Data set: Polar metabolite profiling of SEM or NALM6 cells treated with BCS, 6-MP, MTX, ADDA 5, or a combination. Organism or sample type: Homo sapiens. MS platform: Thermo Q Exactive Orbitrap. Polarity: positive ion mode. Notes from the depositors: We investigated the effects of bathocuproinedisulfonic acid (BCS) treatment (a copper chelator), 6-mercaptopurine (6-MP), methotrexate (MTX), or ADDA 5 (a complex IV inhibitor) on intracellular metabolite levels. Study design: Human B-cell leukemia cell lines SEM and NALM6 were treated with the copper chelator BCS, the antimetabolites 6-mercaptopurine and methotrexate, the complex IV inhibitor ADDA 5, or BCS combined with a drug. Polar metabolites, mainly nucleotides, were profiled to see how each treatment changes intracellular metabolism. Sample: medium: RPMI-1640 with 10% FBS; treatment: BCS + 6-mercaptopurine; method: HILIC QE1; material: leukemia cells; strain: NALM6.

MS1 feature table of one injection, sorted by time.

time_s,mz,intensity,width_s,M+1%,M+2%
684,389.032,3.5e4,20,-,-
684,538.894,2.8e4,11,-,-
686,710.506,6.3e4,28,-,-
686,336.945,5.1e4,13,-,-
688,310.008,9.8e5,16,6,-
688,292.982,7.1e5,16,6,-
688,314.963,4.2e5,16,-,-
688,524.955,4.5e4,15,-,-
688,245.040,4.4e4,16,-,-
689,176.994,7.5e5,15,5,-
689,206.083,9.9e4,46,-,-
689,205.086,4.2e4,36,-,-
689,356.082,3.8e4,25,-,-
689,165.051,3.1e4,18,-,-
689,368.082,2.9e4,7,-,-
689,163.133,2.7e4,48,-,-
691,363.066,5.9e5,15,12,-
691,139.018,1.2e5,66,-,-
691,417.970,7.9e4,16,-,-
691,709.646,6.6e4,33,-,-
691,165.067,4.3e4,10,-,-
691,319.076,4.2e4,26,-,-
691,415.008,4.1e4,43,-,-
691,323.015,3.8e4,34,-,-
691,97.991,3.7e4,53,-,-
691,309.227,3.7e4,38,-,-
691,135.055,3.4e4,64,-,-
691,405.008,3.1e4,13,-,-
691,337.087,3.0e4,18,-,-
691,123.100,2.8e4,15,-,-
691,186.039,2.8e4,34,-,-
693,362.082,3.8e5,13,13,-
693,178.071,4.9e4,49,-,-
693,385.048,4.8e4,18,-,-
693,384.064,4.5e4,11,-,-
693,164.082,3.4e4,30,-,-
693,118.065,3.3e4,11,-,-
693,313.143,3.0e4,16,-,-
693,227.066,2.6e4,21,-,-
694,341.003,2.9e5,13,-,-
694,208.045,2.2e5,21,-,-
694,362.985,2.0e5,11,-,-
694,710.078,1.8e5,13,-,-
694,461.103,1.4e5,16,21,-
694,384.966,1.1e5,11,-,-
694,606.084,1.1e5,13,-,-
694,602.019,5.5e4,31,-,-
694,400.969,3.9e4,16,-,-
694,152.056,3.9e4,21,-,-
694,396.077,3.8e4,36,-,-
694,536.135,3.8e4,15,-,-
694,495.109,3.6e4,48,-,-
694,706.224,3.5e4,18,-,-
694,398.092,3.3e4,26,-,-
694,501.096,2.7e4,20,-,-
696,365.031,9.3e5,21,12,5
696,153.023,5.8e5,21,7,5
696,361.039,1.9e5,18,19,-
696,384.077,9.2e4,43,-,-
696,263.123,7.9e4,39,-,-
696,428.384,6.2e4,28,-,-
696,406.059,5.9e4,20,-,-
696,344.061,5.1e4,33,-,-
696,127.039,2.9e4,8,-,-
696,396.998,2.9e4,25,-,-
696,198.017,2.9e4,13,-,-
698,383.021,1.0e5,20,-,-
698,710.363,9.1e4,53,-,-
698,378.066,7.8e4,21,-,-
698,136.075,3.1e4,20,-,-
701,828.422,1.1e5,5,-,-
701,827.921,8.9e4,16,121,-
701,505.958,6.3e4,15,-,-
701,497.124,3.3e4,25,-,-
703,387.013,2.1e5,20,-,-
703,181.990,5.0e4,33,-,-
703,128.070,4.2e4,20,-,-
703,364.087,2.9e4,23,-,-
703,147.080,2.8e4,41,-,-
703,212.055,2.8e4,10,-,-
704,483.991,5.2e5,15,11,-
704,243.965,1.4e5,15,-,-
704,255.043,8.3e4,15,-,-
704,505.975,6.9e4,13,-,-
704,158.165,5.9e4,72,-,-
704,402.024,5.6e4,11,-,-
704,393.290,4.4e4,71,-,-
704,131.085,3.9e4,18,-,-
704,212.164,3.6e4,30,-,-
704,537.910,3.1e4,10,-,-
704,110.071,3.0e4,23,-,-
704,190.107,2.7e4,11,-,-
704,502.242,2.7e4,23,-,-
704,282.115,2.6e4,31,-,-
706,241.027,8.7e4,10,-,-
706,320.001,6.6e4,11,-,-
706,248.040,5.6e4,15,-,-
706,234.077,4.2e4,30,-,-
706,392.081,3.9e4,13,-,-
706,168.029,3.1e4,23,-,-
